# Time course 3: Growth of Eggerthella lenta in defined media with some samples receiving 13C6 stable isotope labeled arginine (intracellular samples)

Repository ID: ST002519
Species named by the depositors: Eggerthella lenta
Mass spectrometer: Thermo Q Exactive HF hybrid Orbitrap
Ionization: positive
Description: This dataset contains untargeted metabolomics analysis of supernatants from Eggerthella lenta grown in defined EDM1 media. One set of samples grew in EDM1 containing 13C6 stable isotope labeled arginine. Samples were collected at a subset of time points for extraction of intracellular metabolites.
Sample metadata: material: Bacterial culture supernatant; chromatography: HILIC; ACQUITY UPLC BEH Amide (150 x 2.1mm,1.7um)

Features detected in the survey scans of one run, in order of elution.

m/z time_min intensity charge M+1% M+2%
231.1298 6.02 6.1e4 - - -
214.2039 6.02 5.4e4 - - -
176.1438 6.02 3.0e4 - - -
214.0671 6.03 2.3e5 - - -
60.0576 6.03 1.2e5 - - -
107.0703 6.03 9.7e4 - - -
159.0267 6.03 4.9e4 - - -
127.0733 6.03 3.0e4 - - -
184.1336 6.03 2.9e4 - - -
125.0904 6.03 2.8e4 - - -
437.1638 6.04 2.6e4 - - -
310.1683 6.05 4.9e4 - - -
276.8973 6.05 4.2e4 - - -
210.1848 6.05 3.7e4 - - -
209.0922 6.05 3.6e4 - - -
133.0319 6.05 3.0e4 - - -
194.1387 6.06 4.1e4 - - -
182.1537 6.07 3.1e4 - - -
146.0965 6.07 2.7e4 - - -
99.0137 6.07 2.6e4 - - -
193.1427 6.08 2.6e4 - - -
265.1775 6.09 9.3e4 - - -
196.1560 6.09 8.2e4 - - -
159.0265 6.09 4.1e4 - - -
117.1104 6.09 3.4e4 - - -
164.1071 6.09 3.0e4 - - -
120.1036 6.10 1.7e5 - - -
87.0933 6.10 4.1e4 - - -
234.9561 6.10 4.0e4 - - -
88.0216 6.10 3.7e4 - - -
200.9722 6.10 3.5e4 - - -
106.0496 6.10 2.8e4 - - -
160.0311 6.11 3.9e4 - - -
80.0496 6.11 3.5e4 - - -
188.1068 6.11 2.6e4 - - -
213.2123 6.12 1.5e5 - - -
214.2104 6.12 4.9e4 - - -
223.0544 6.12 4.5e4 - - -
584.8588 6.12 4.0e4 - - -
180.1501 6.12 2.7e4 - - -
160.9648 6.12 2.7e4 - - -
213.8678 6.13 3.2e4 - - -
214.1156 6.14 1.3e5 - - -
213.2070 6.14 9.4e4 - - -
214.0404 6.14 5.3e4 - - -
182.9757 6.14 2.7e4 - - -
140.0899 6.15 9.4e4 - - -
214.1328 6.16 4.8e4 - - -
272.1430 6.16 3.7e4 - - -
214.0351 6.17 2.4e5 - - -
200.0741 6.17 5.3e4 - - -
118.0500 6.17 2.5e4 - - -
213.2126 6.18 1.5e5 - - -
74.0945 6.18 1.2e5 - - -
196.2212 6.18 6.7e4 - - -
206.0668 6.18 3.8e4 - - -
195.3994 6.18 3.1e4 - - -
218.0843 6.18 3.1e4 - - -
106.0498 6.18 2.9e4 - - -
88.0888 6.18 2.8e4 - - -
355.0413 6.18 2.6e4 - - -
73.0761 6.19 3.3e5 - - -
214.0295 6.19 2.4e5 - - -
158.0812 6.19 2.5e4 - - -
78.0422 6.20 5.0e4 - - -
169.1701 6.20 3.1e4 - - -
85.0761 6.21 2.1e5 - - -
158.0194 6.21 5.3e4 - - -
129.1217 6.21 3.0e4 - - -
116.1071 6.22 3.0e5 - - -
95.0492 6.22 2.0e5 - - -
214.1156 6.22 1.4e5 - - -
215.1027 6.22 1.1e5 - - -
314.8500 6.22 8.9e4 - - -
277.8604 6.22 5.7e4 - - -
173.1283 6.22 4.0e4 - - -
91.0417 6.22 3.2e4 - - -
200.1848 6.22 3.0e4 - - -
126.0550 6.22 2.8e4 - - -
196.1804 6.23 1.9e5 - - -
215.1052 6.23 1.2e5 - - -
115.1231 6.23 1.2e5 - - -
214.0601 6.23 1.1e5 - - -
140.9958 6.23 8.6e4 - - -
198.1960 6.23 8.5e4 - - -
197.1682 6.23 8.0e4 - - -
214.1256 6.23 5.9e4 - - -
91.0543 6.23 4.9e4 - - -
158.0347 6.23 4.5e4 - - -
178.1078 6.23 4.4e4 - - -
143.0897 6.23 3.4e4 - - -
157.0973 6.23 3.1e4 - - -
337.1424 6.23 2.8e4 - - -
214.1496 6.24 2.8e5 - - -
196.1207 6.24 6.4e4 - - -
159.0266 6.25 4.9e4 - - -
160.9647 6.25 2.8e4 - - -
214.1445 6.26 2.9e5 - - -
462.1469 6.26 4.0e4 - - -
584.8581 6.26 2.9e4 - - -
